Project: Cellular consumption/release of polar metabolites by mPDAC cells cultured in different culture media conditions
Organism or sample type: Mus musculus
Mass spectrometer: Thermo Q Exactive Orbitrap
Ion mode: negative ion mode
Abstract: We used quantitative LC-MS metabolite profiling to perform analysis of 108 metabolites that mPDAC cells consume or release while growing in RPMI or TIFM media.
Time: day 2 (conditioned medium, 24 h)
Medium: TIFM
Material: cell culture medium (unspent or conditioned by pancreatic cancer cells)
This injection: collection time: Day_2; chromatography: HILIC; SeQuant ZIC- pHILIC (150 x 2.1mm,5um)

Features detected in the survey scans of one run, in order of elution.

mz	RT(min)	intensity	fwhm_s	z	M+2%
270.800	9.10	8.7e4	15	-	-
96.990	9.10	8.5e4	12	-	-
157.909	9.10	7.5e4	10	-	-
159.541	9.10	7.2e4	17	-	-
380.908	9.10	6.9e4	12	-	-
335.905	9.10	6.5e4	13	-	-
301.904	9.10	5.6e4	23	-	-
134.885	9.10	5.6e4	6	-	-
294.404	9.10	5.6e4	24	-	-
192.244	9.10	5.6e4	21	-	-
349.020	9.10	5.1e4	13	-	-
97.521	9.10	4.5e4	20	-	-
74.218	9.10	4.4e4	17	-	-
211.939	9.10	4.3e4	13	-	-
85.195	9.10	4.1e4	6	-	-
74.213	9.10	2.6e4	11	-	-
276.934	9.12	2.2e5	12	-	-
70.947	9.12	2.2e5	10	-	-
258.923	9.12	2.1e5	14	-	-
246.059	9.12	1.3e5	12	-	-
254.941	9.12	1.3e5	11	-	-
197.960	9.12	9.1e4	11	-	-
266.806	9.12	8.8e4	13	-	-
277.933	9.12	7.7e4	12	-	-
155.912	9.12	7.2e4	8	-	-
145.052	9.12	7.1e4	17	-	-
753.668	9.12	6.5e4	14	-	-
257.927	9.12	5.8e4	14	-	-
440.876	9.12	5.6e4	11	-	-
294.400	9.12	5.5e4	29	-	-
469.732	9.12	4.9e4	18	-	-
245.159	9.12	4.9e4	18	-	-
85.191	9.12	4.6e4	13	-	-
162.539	9.12	4.4e4	15	-	-
119.987	9.14	1.9e5	15	-	-
268.803	9.14	1.4e5	16	-	-
637.922	9.14	1.2e5	18	-	-
234.933	9.14	1.0e5	11	-	-
74.941	9.14	1.0e5	8	-	-
251.947	9.14	9.5e4	10	-	-
434.896	9.14	8.6e4	11	-	-
253.943	9.14	8.0e4	7	-	-
334.981	9.14	7.6e4	10	-	-
865.164	9.14	7.5e4	12	-	-
121.034	9.14	6.8e4	13	-	-
523.381	9.14	5.8e4	25	-	-
98.982	9.14	5.8e4	15	-	-
159.423	9.14	5.5e4	17	-	-
108.137	9.14	5.0e4	17	-	-
98.953	9.14	5.0e4	15	-	-
119.313	9.14	4.9e4	18	-	-
119.947	9.14	4.9e4	14	-	-
384.521	9.14	4.9e4	8	-	-
158.589	9.14	4.8e4	19	-	-
89.206	9.14	4.6e4	13	-	-
144.137	9.14	4.4e4	25	-	-
138.021	9.14	4.3e4	13	-	-
134.866	9.16	2.3e5	26	-	-
152.885	9.16	1.9e5	17	-	-
150.888	9.16	1.8e5	16	-	-
136.864	9.16	1.3e5	15	-	-
98.958	9.16	1.2e5	12	-	-
121.984	9.16	8.9e4	12	-	-
391.889	9.16	7.6e4	13	-	-
88.005	9.16	7.5e4	20	-	-
350.358	9.16	5.8e4	15	-	-
98.956	9.16	5.2e4	19	-	-
115.004	9.16	5.1e4	15	-	-
275.937	9.16	4.7e4	14	-	-
208.963	9.16	4.5e4	18	-	-
227.529	9.16	4.4e4	15	-	-
155.717	9.16	3.8e4	23	-	-
80.976	9.16	3.5e4	10	-	-
78.090	9.16	3.3e4	8	-	-
289.911	9.18	2.5e5	19	-	-
159.484	9.18	1.4e5	15	-	-
290.908	9.18	1.2e5	22	-	-
96.996	9.18	1.2e5	11	-	-
154.882	9.18	7.7e4	15	-	-
753.655	9.18	7.1e4	27	-	-
92.470	9.18	6.6e4	16	-	-
250.851	9.18	6.3e4	18	-	-
586.766	9.18	5.4e4	24	-	-
256.744	9.18	5.4e4	20	-	-
264.923	9.18	4.6e4	23	-	-
152.924	9.18	4.0e4	25	-	-
85.250	9.18	3.8e4	26	-	-
75.477	9.18	3.7e4	8	-	-
90.447	9.18	3.5e4	14	-	-
74.228	9.18	3.4e4	16	-	-
320.558	9.18	3.2e4	24	-	-
208.947	9.20	1.5e5	8	-	-
131.958	9.20	1.5e5	7	-	-
334.952	9.20	1.0e5	8	-	-
220.015	9.20	9.9e4	17	-	-
423.937	9.20	8.1e4	21	-	-
350.364	9.20	6.5e4	23	-	-
168.752	9.20	6.1e4	17	-	-
662.390	9.20	6.0e4	6	-	-
237.872	9.20	5.2e4	17	-	-
188.417	9.20	5.1e4	17	-	-
360.118	9.20	4.7e4	25	-	-
232.614	9.20	4.5e4	24	-	-
97.977	9.20	4.5e4	10	-	-
165.602	9.20	4.5e4	20	-	-
184.705	9.20	4.4e4	19	-	-
411.495	9.20	4.4e4	23	-	-
312.352	9.20	4.2e4	9	-	-
149.317	9.20	4.1e4	24	-	-
211.733	9.20	4.1e4	27	-	-
197.527	9.20	4.0e4	24	-	-
74.844	9.20	3.9e4	23	-	-
104.414	9.20	3.8e4	14	-	-
71.795	9.20	3.2e4	25	-	-
96.956	9.22	1.8e5	5	-	-
168.838	9.22	1.5e5	11	-	-
135.896	9.22	1.4e5	21	-	-
325.029	9.22	1.4e5	6	-	-
162.840	9.22	1.3e5	18	-	-
166.027	9.22	1.3e5	9	-	-
318.013	9.22	1.3e5	8	-	-
96.985	9.22	1.3e5	18	-	-
361.010	9.22	1.1e5	8	-	-
289.052	9.22	8.5e4	7	-	-
201.804	9.22	8.0e4	23	-	-
327.026	9.22	7.1e4	5	-	-
159.543	9.22	6.5e4	9	-	-
271.320	9.22	6.0e4	20	-	-
211.940	9.22	5.5e4	12	-	-
216.295	9.22	5.5e4	13	-	-
95.034	9.22	5.4e4	19	-	-
146.692	9.22	4.6e4	25	-	-
396.987	9.22	4.6e4	8	-	-
76.960	9.22	4.5e4	13	-	-
189.079	9.22	4.3e4	11	-	-
222.049	9.24	1.9e5	15	-	-
219.036	9.24	1.6e5	18	-	-
252.103	9.24	1.4e5	7	-	-
78.920	9.24	6.7e4	7	-	-
269.129	9.24	5.0e4	8	-	-
469.740	9.24	3.7e4	8	-	-
170.835	9.26	2.2e5	11	-	-
194.908	9.26	2.2e5	9	-	-
260.982	9.26	1.9e5	11	-	-
172.832	9.26	1.4e5	7	-	-
295.009	9.26	8.2e4	12	-	-
146.104	9.26	4.7e4	12	-	-
258.984	9.28	1.5e5	12	-	-
267.002	9.28	7.4e4	7	-	-
135.032	9.28	6.4e4	57	-	-
111.021	9.28	3.2e4	41	-	-
122.026	9.28	2.6e4	8	-	-
215.024	9.30	2.4e5	17	-	-
135.069	9.30	2.0e5	15	-	-
293.013	9.30	1.7e5	14	-	-
221.043	9.30	8.6e4	12	-	-
257.821	9.30	7.5e4	6	-	-
299.033	9.30	7.4e4	12	-	-
217.021	9.30	7.2e4	7	-	-
174.830	9.30	5.3e4	7	-	-
255.824	9.30	4.8e4	7	-	-
340.992	9.30	4.4e4	9	-	-
91.023	9.30	2.2e4	7	-	-
395.099	9.32	8.4e4	12	-	-
176.011	9.32	7.4e4	8	-	-
221.068	9.32	6.8e4	11	-	-
215.063	9.32	4.8e4	8	-	-
244.966	9.32	4.0e4	11	-	-
130.088	9.32	3.4e4	9	-	-
215.020	9.34	8.0e4	11	-	-
96.985	9.34	6.4e4	7	-	-
401.120	9.34	5.3e4	14	-	-
304.062	9.34	4.8e4	11	-	-
215.054	9.34	4.8e4	9	-	-
203.058	9.34	3.4e4	13	-	-
107.594	9.34	2.3e4	14	-	-
608.039	9.34	2.1e4	9	-	-
74.025	9.36	2.0e5	7	-	-
182.086	9.36	1.4e5	13	-	-
215.049	9.36	9.8e4	11	-	-
215.005	9.36	8.1e4	7	-	-
212.023	9.36	7.1e4	8	-	-
215.066	9.36	5.2e4	11	-	-
114.057	9.36	3.9e4	13	-	-
334.982	9.36	3.7e4	9	-	-
397.096	9.36	3.6e4	11	-	-
417.191	9.36	2.6e4	8	-	-
171.068	9.36	2.5e4	14	-	-
190.041	9.38	9.1e4	13	-	-
328.030	9.38	8.3e4	8	-	-
292.018	9.38	7.5e4	13	-	-
284.065	9.38	5.2e4	32	-	-
865.168	9.38	3.9e4	19	-	-
115.004	9.38	3.6e4	6	-	-
176.046	9.40	5.2e4	8	-	-
192.038	9.40	4.8e4	7	-	-
118.057	9.40	4.8e4	6	-	-
137.037	9.40	3.9e4	17	-	-
208.516	9.40	2.1e4	6	-	-
74.025	9.42	1.4e5	6	-	-
